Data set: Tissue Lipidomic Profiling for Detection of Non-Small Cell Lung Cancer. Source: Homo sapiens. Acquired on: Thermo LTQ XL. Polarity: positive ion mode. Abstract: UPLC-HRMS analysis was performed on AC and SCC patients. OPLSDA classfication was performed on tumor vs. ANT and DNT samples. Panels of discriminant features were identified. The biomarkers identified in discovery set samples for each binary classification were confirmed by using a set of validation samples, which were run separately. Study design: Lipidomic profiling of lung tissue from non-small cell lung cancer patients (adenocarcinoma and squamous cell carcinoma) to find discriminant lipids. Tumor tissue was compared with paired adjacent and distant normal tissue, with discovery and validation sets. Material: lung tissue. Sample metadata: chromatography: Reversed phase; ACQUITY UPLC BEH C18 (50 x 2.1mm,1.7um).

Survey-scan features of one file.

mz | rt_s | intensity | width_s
327.251 | 206 | 7.7e6 | 8
488.392 | 208 | 4.4e7 | 8
493.347 | 210 | 7.0e6 | 9
673.525 | 212 | 1.7e7 | 13
592.467 | 212 | 6.9e6 | 6
536.502 | 214 | 7.3e6 | 19
566.452 | 214 | 4.6e6 | 11
384.345 | 217 | 1.3e7 | 74
512.466 | 222 | 1.4e7 | 9
538.481 | 222 | 9.1e6 | 12
836.539 | 222 | 5.7e6 | 13
670.465 | 225 | 3.4e7 | 11
653.438 | 227 | 9.2e6 | 11
698.496 | 227 | 4.8e6 | 7
429.371 | 231 | 2.6e7 | 9
661.525 | 235 | 5.1e6 | 9
719.566 | 237 | 7.9e6 | 12
431.350 | 238 | 6.5e6 | 8
338.276 | 238 | 4.9e6 | 12
556.528 | 239 | 2.5e7 | 12
789.542 | 241 | 5.2e6 | 19
366.372 | 242 | 1.6e7 | 7
337.272 | 242 | 1.5e7 | 23
340.356 | 242 | 8.9e6 | 8
788.539 | 245 | 6.8e6 | 19
512.500 | 255 | 4.7e8 | 12
717.548 | 255 | 6.4e6 | 18
670.462 | 256 | 1.1e7 | 13
778.531 | 256 | 8.2e6 | 8
121.122 | 257 | 1.5e7 | 100
838.551 | 258 | 1.0e7 | 12
538.515 | 259 | 2.4e7 | 14
854.561 | 259 | 1.6e7 | 8
870.592 | 259 | 1.1e7 | 7
516.421 | 261 | 6.4e7 | 9
355.281 | 261 | 6.7e6 | 7
521.377 | 262 | 6.8e6 | 9
385.270 | 262 | 4.7e6 | 16
804.547 | 263 | 2.1e7 | 22
675.537 | 264 | 3.7e8 | 12
697.518 | 264 | 9.3e6 | 11
678.500 | 266 | 3.8e7 | 11
701.552 | 272 | 4.8e8 | 16
723.533 | 272 | 8.5e6 | 12
728.515 | 275 | 9.2e6 | 16
704.514 | 276 | 6.4e7 | 30
754.530 | 276 | 4.4e7 | 11
788.535 | 276 | 4.7e6 | 9
830.561 | 277 | 4.9e7 | 18
594.480 | 277 | 1.1e7 | 13
623.497 | 279 | 5.7e6 | 12
840.581 | 280 | 1.6e7 | 14
1153.709 | 284 | 7.7e6 | 5
808.504 | 285 | 9.0e6 | 7
698.491 | 286 | 8.1e6 | 8
856.573 | 286 | 6.5e6 | 30
805.543 | 293 | 5.7e6 | 11
806.556 | 294 | 7.3e8 | 11
677.548 | 294 | 3.4e7 | 9
788.508 | 294 | 1.2e7 | 9
778.523 | 294 | 1.1e7 | 7
828.537 | 294 | 1.0e7 | 7
540.492 | 294 | 7.9e6 | 17
756.541 | 296 | 8.6e8 | 13
730.527 | 296 | 2.5e8 | 20
339.284 | 296 | 3.8e7 | 9
337.268 | 296 | 3.7e7 | 8
795.501 | 296 | 2.9e7 | 8
790.545 | 296 | 2.2e7 | 9
737.499 | 296 | 6.8e6 | 5
834.581 | 296 | 5.8e6 | 15
834.515 | 296 | 5.1e6 | 18
406.323 | 296 | 4.9e6 | 14
313.268 | 296 | 4.4e6 | 7
780.540 | 297 | 4.4e8 | 10
184.070 | 297 | 5.4e7 | 13
773.518 | 297 | 1.9e7 | 9
738.494 | 297 | 1.6e7 | 9
369.345 | 297 | 1.3e7 | 10
185.054 | 297 | 4.7e6 | 7
599.493 | 298 | 1.9e7 | 9
727.563 | 298 | 7.2e6 | 14
124.998 | 298 | 6.6e6 | 13
148.057 | 298 | 6.3e6 | 9
859.518 | 298 | 6.2e6 | 9
814.582 | 298 | 6.1e6 | 9
876.546 | 299 | 1.0e7 | 13
689.548 | 300 | 5.5e8 | 9
692.512 | 301 | 2.4e7 | 8
625.511 | 302 | 1.5e7 | 31
721.574 | 302 | 1.2e7 | 9
728.569 | 302 | 8.0e6 | 14
902.562 | 305 | 1.1e7 | 10
784.503 | 305 | 5.4e6 | 15
885.537 | 306 | 4.6e6 | 17
782.559 | 307 | 6.7e8 | 16
719.532 | 309 | 7.3e6 | 19
715.566 | 311 | 8.6e6 | 15
770.552 | 311 | 4.8e6 | 10
816.580 | 312 | 5.0e6 | 21
810.518 | 313 | 6.0e6 | 30
768.544 | 314 | 2.0e7 | 13
714.498 | 314 | 5.4e6 | 22
718.529 | 316 | 1.9e7 | 19
584.555 | 316 | 9.6e6 | 12
740.550 | 316 | 8.1e6 | 13
794.559 | 318 | 1.0e7 | 13
878.563 | 318 | 6.9e6 | 23
719.561 | 320 | 4.1e7 | 13
766.566 | 320 | 1.6e7 | 13
822.591 | 320 | 1.1e7 | 9
765.517 | 320 | 5.9e6 | 19
607.384 | 322 | 4.8e6 | 14
274.271 | 322 | 4.4e6 | 28
1192.788 | 323 | 7.5e6 | 8
773.522 | 323 | 5.8e6 | 16
790.566 | 325 | 2.1e7 | 16
764.514 | 325 | 9.5e6 | 23
744.545 | 326 | 3.9e7 | 16
809.576 | 326 | 3.4e7 | 16
849.609 | 326 | 9.4e6 | 15
760.503 | 326 | 8.8e6 | 18
772.518 | 327 | 6.8e6 | 16
536.159 | 328 | 8.6e6 | 14
786.518 | 328 | 6.0e6 | 16
806.560 | 329 | 5.6e8 | 14
764.549 | 329 | 1.7e7 | 15
848.606 | 329 | 1.4e7 | 14
575.496 | 329 | 1.2e7 | 14
810.580 | 329 | 9.6e6 | 11
586.431 | 330 | 1.6e7 | 8
828.540 | 330 | 5.4e6 | 11
544.451 | 332 | 3.4e7 | 11
740.514 | 332 | 1.3e7 | 14
832.575 | 333 | 9.6e7 | 11
858.590 | 333 | 2.3e7 | 11
1194.803 | 333 | 1.8e7 | 8
601.512 | 333 | 1.2e7 | 23
770.559 | 334 | 1.9e7 | 11
792.580 | 335 | 3.6e7 | 9
103.111 | 336 | 4.7e6 | 33
540.528 | 337 | 6.0e7 | 9
750.554 | 337 | 6.1e6 | 10
725.546 | 340 | 7.3e6 | 6
124.998 | 341 | 6.3e6 | 15
706.527 | 343 | 2.4e8 | 14
709.537 | 343 | 5.7e6 | 14
703.565 | 344 | 1.5e9 | 16
184.070 | 347 | 4.0e7 | 62
708.534 | 347 | 2.6e7 | 12
775.536 | 353 | 5.7e6 | 23
518.485 | 353 | 5.1e6 | 12
764.510 | 355 | 1.8e7 | 17
731.585 | 355 | 4.4e6 | 8
782.557 | 356 | 8.5e8 | 17
536.496 | 356 | 7.3e6 | 17
729.579 | 357 | 2.7e7 | 19
339.284 | 357 | 1.1e7 | 31
790.526 | 358 | 1.6e7 | 12
748.515 | 360 | 1.2e7 | 20
722.500 | 360 | 8.5e6 | 10
732.542 | 361 | 4.4e8 | 21
808.572 | 361 | 3.3e8 | 13
730.582 | 362 | 1.1e7 | 19
790.561 | 363 | 1.9e7 | 9
836.530 | 368 | 3.0e7 | 16
834.587 | 369 | 2.5e7 | 18
189.636 | 371 | 5.0e6 | 16
758.557 | 372 | 1.5e9 | 26
700.560 | 377 | 7.4e6 | 12
784.573 | 378 | 5.5e8 | 39
705.579 | 384 | 1.2e8 | 22
740.511 | 384 | 5.0e7 | 17
818.593 | 384 | 1.8e7 | 21
887.550 | 384 | 1.7e7 | 19
627.525 | 386 | 5.3e7 | 24
904.576 | 389 | 4.3e7 | 23
766.526 | 390 | 5.5e7 | 21
762.516 | 390 | 1.8e7 | 39
888.553 | 390 | 9.9e6 | 16
690.496 | 390 | 4.7e6 | 20
768.533 | 394 | 7.5e6 | 22
766.562 | 396 | 2.3e8 | 22
720.542 | 396 | 6.6e7 | 23
748.516 | 398 | 1.2e8 | 21
792.578 | 400 | 8.1e7 | 18
717.579 | 400 | 3.5e7 | 23
812.531 | 402 | 4.4e7 | 34
692.548 | 402 | 1.1e7 | 15
792.542 | 402 | 4.9e6 | 19
577.510 | 403 | 1.5e7 | 44
838.546 | 403 | 9.5e6 | 37
746.558 | 404 | 5.3e7 | 24
774.531 | 404 | 4.1e7 | 24
716.547 | 407 | 1.9e7 | 22
716.511 | 408 | 5.5e7 | 21
796.571 | 408 | 3.2e7 | 12
880.578 | 408 | 1.0e7 | 22
839.549 | 408 | 5.0e6 | 32
742.527 | 409 | 8.3e7 | 21
603.526 | 409 | 2.0e7 | 31
768.578 | 413 | 2.8e8 | 18
886.617 | 413 | 7.3e6 | 17
604.529 | 416 | 7.2e6 | 34
794.593 | 417 | 3.3e8 | 18
742.563 | 417 | 6.2e7 | 18
718.561 | 417 | 2.3e7 | 31
610.175 | 418 | 2.7e7 | 13
820.608 | 418 | 1.4e7 | 28
887.622 | 418 | 5.8e6 | 21
788.531 | 421 | 5.4e7 | 21
719.566 | 421 | 1.2e7 | 24
821.613 | 422 | 7.6e6 | 27
772.573 | 424 | 5.8e7 | 15
798.588 | 424 | 8.4e6 | 8
338.336 | 424 | 7.7e6 | 41
810.588 | 426 | 1.4e8 | 25
834.588 | 426 | 8.7e7 | 16
837.606 | 433 | 1.7e7 | 24
780.578 | 434 | 7.0e6 | 23
724.517 | 438 | 4.4e8 | 21
502.286 | 438 | 6.4e6 | 13
744.579 | 439 | 7.4e7 | 20
583.499 | 439 | 5.2e6 | 20
663.443 | 440 | 2.8e8 | 11
680.469 | 440 | 1.0e8 | 11
770.593 | 440 | 5.6e7 | 15
723.499 | 440 | 9.9e6 | 9
750.531 | 442 | 2.4e8 | 16
327.072 | 442 | 8.3e6 | 15
776.546 | 443 | 1.3e7 | 20
754.526 | 443 | 5.2e6 | 10
629.539 | 443 | 4.9e6 | 10
768.540 | 444 | 4.7e6 | 28
538.511 | 447 | 4.7e7 | 11
520.500 | 447 | 4.0e7 | 10
734.558 | 449 | 1.6e9 | 17
183.636 | 451 | 5.4e6 | 13
124.998 | 451 | 5.3e6 | 69
734.489 | 452 | 8.9e6 | 16
814.546 | 453 | 1.7e7 | 13
731.594 | 455 | 8.0e7 | 34
700.516 | 460 | 1.5e7 | 21
760.573 | 461 | 1.0e9 | 34
836.603 | 464 | 1.7e7 | 27
792.541 | 464 | 1.3e7 | 24
810.587 | 467 | 2.9e8 | 31
764.585 | 469 | 5.8e6 | 31
757.610 | 471 | 1.6e7 | 31
783.624 | 475 | 1.0e7 | 25
837.605 | 476 | 9.5e6 | 28
840.561 | 478 | 1.9e7 | 21
834.588 | 483 | 4.8e6 | 32
786.588 | 487 | 1.0e9 | 29
727.534 | 487 | 7.5e6 | 26
742.526 | 488 | 4.5e6 | 26
790.600 | 489 | 4.7e6 | 25
786.664 | 490 | 7.9e6 | 10
789.597 | 492 | 2.7e7 | 27
814.608 | 492 | 9.2e6 | 21
738.532 | 494 | 1.8e7 | 23
692.511 | 494 | 7.4e6 | 24
820.608 | 495 | 6.5e6 | 30
809.640 | 497 | 1.5e7 | 40
739.534 | 497 | 1.0e7 | 17
882.593 | 497 | 9.9e6 | 13
769.581 | 497 | 4.9e6 | 21
718.527 | 499 | 7.8e7 | 23
796.608 | 499 | 2.1e7 | 24
720.534 | 499 | 1.1e7 | 21
577.510 | 499 | 5.6e6 | 23
810.645 | 501 | 8.1e6 | 32
627.525 | 502 | 6.9e6 | 24
680.469 | 502 | 5.9e6 | 29
719.531 | 504 | 3.4e7 | 24
797.612 | 504 | 1.3e7 | 24
733.611 | 506 | 2.2e7 | 25
822.624 | 506 | 1.3e7 | 18
768.542 | 507 | 2.1e8 | 25
794.558 | 509 | 1.1e7 | 28
704.568 | 509 | 7.9e6 | 74
605.541 | 513 | 1.8e7 | 53
790.547 | 514 | 2.2e8 | 49
718.564 | 514 | 1.8e8 | 22
750.581 | 518 | 6.1e6 | 24
746.616 | 519 | 5.3e6 | 7
744.579 | 520 | 1.0e8 | 17
776.547 | 520 | 3.7e7 | 19
794.594 | 520 | 3.2e7 | 22
748.574 | 521 | 4.7e7 | 17
812.604 | 523 | 1.4e8 | 20
745.612 | 524 | 1.3e7 | 17
685.193 | 524 | 1.2e7 | 21
753.551 | 525 | 5.5e7 | 21
770.594 | 525 | 1.2e7 | 43
774.589 | 527 | 4.8e7 | 20
686.191 | 527 | 9.6e6 | 15
744.542 | 528 | 1.2e8 | 20
684.193 | 528 | 1.8e7 | 19
797.643 | 531 | 1.0e7 | 12
778.563 | 532 | 2.7e7 | 52
776.596 | 532 | 7.6e6 | 13
603.525 | 532 | 5.9e6 | 28
824.604 | 532 | 4.6e6 | 14
720.579 | 533 | 2.5e8 | 26
817.566 | 534 | 5.4e6 | 46
830.670 | 535 | 5.4e6 | 22
746.594 | 538 | 2.9e8 | 29
124.998 | 538 | 5.7e6 | 6
822.625 | 539 | 1.2e7 | 26
768.576 | 539 | 5.1e6 | 80
798.616 | 540 | 1.1e7 | 17
816.562 | 542 | 8.7e6 | 52
823.628 | 542 | 5.4e6 | 33
634.531 | 543 | 1.2e7 | 28
705.575 | 543 | 4.6e6 | 13
796.609 | 546 | 5.8e7 | 23
773.613 | 546 | 2.1e7 | 21
660.546 | 546 | 1.8e7 | 23
829.667 | 546 | 8.8e6 | 24
782.558 | 547 | 1.1e7 | 51
703.565 | 548 | 2.0e7 | 91
808.573 | 548 | 5.8e6 | 16
772.610 | 550 | 3.8e7 | 26
661.550 | 550 | 9.0e6 | 23
774.618 | 550 | 4.6e6 | 22
800.605 | 552 | 9.9e6 | 24
864.634 | 553 | 5.2e6 | 23
795.563 | 553 | 5.0e6 | 20
848.641 | 555 | 7.4e6 | 10
780.574 | 555 | 6.7e6 | 50
794.559 | 556 | 9.6e6 | 19
838.621 | 559 | 5.5e7 | 27
770.559 | 561 | 2.7e7 | 30
779.567 | 561 | 1.5e7 | 24
676.519 | 561 | 1.1e7 | 19
772.571 | 564 | 4.8e6 | 23
752.549 | 565 | 2.5e8 | 26
704.541 | 567 | 2.6e7 | 27
561.517 | 568 | 4.8e6 | 16
847.679 | 568 | 4.7e6 | 20
702.534 | 570 | 2.2e8 | 24
480.302 | 570 | 4.9e6 | 24
102.090 | 571 | 6.5e6 | 21
728.549 | 572 | 5.7e7 | 27
611.535 | 572 | 9.2e6 | 15
339.285 | 572 | 5.1e6 | 22
338.337 | 575 | 1.1e7 | 59
610.533 | 576 | 1.5e7 | 16
732.544 | 578 | 1.0e7 | 21
766.564 | 578 | 5.3e6 | 56
636.548 | 579 | 1.7e7 | 14
786.645 | 583 | 5.8e7 | 15
755.566 | 585 | 1.0e7 | 25
804.565 | 585 | 4.9e6 | 11
762.590 | 586 | 4.2e8 | 16
705.546 | 588 | 5.7e6 | 29
566.543 | 590 | 6.7e6 | 15
548.533 | 590 | 5.6e6 | 25
864.635 | 590 | 5.2e6 | 18
759.626 | 591 | 2.0e8 | 21
124.998 | 591 | 4.5e6 | 27
184.071 | 596 | 2.5e7 | 55
796.574 | 598 | 2.6e7 | 27
103.111 | 598 | 4.9e6 | 91
788.605 | 599 | 6.4e8 | 37
811.657 | 603 | 3.9e8 | 36
814.666 | 606 | 1.1e7 | 37
785.643 | 607 | 9.9e7 | 40
734.593 | 607 | 4.5e6 | 23
814.621 | 612 | 4.1e7 | 52
787.648 | 613 | 1.5e7 | 30
824.642 | 613 | 5.4e6 | 25
811.595 | 616 | 8.7e6 | 79
815.624 | 619 | 2.3e7 | 41
840.637 | 619 | 7.4e6 | 47
837.674 | 622 | 5.6e6 | 51
721.584 | 624 | 8.4e6 | 25
784.575 | 625 | 7.1e6 | 47
565.561 | 637 | 7.4e6 | 14
720.546 | 637 | 4.9e6 | 28
716.550 | 638 | 8.9e6 | 13
686.564 | 638 | 6.0e6 | 24
772.576 | 642 | 1.3e7 | 26
746.561 | 646 | 2.5e8 | 25
756.626 | 647 | 5.6e6 | 20
605.544 | 649 | 9.7e6 | 29
844.597 | 653 | 1.8e7 | 23
808.657 | 653 | 6.0e6 | 22
339.342 | 653 | 4.6e6 | 19
824.643 | 655 | 7.5e6 | 19
761.644 | 656 | 1.8e7 | 21
818.582 | 659 | 1.6e7 | 31
799.660 | 662 | 9.1e7 | 25
814.679 | 666 | 1.5e7 | 26
831.686 | 669 | 4.1e7 | 28
772.614 | 669 | 1.1e7 | 25
776.608 | 671 | 5.2e6 | 28
780.582 | 672 | 3.8e7 | 27
773.646 | 673 | 4.2e7 | 27
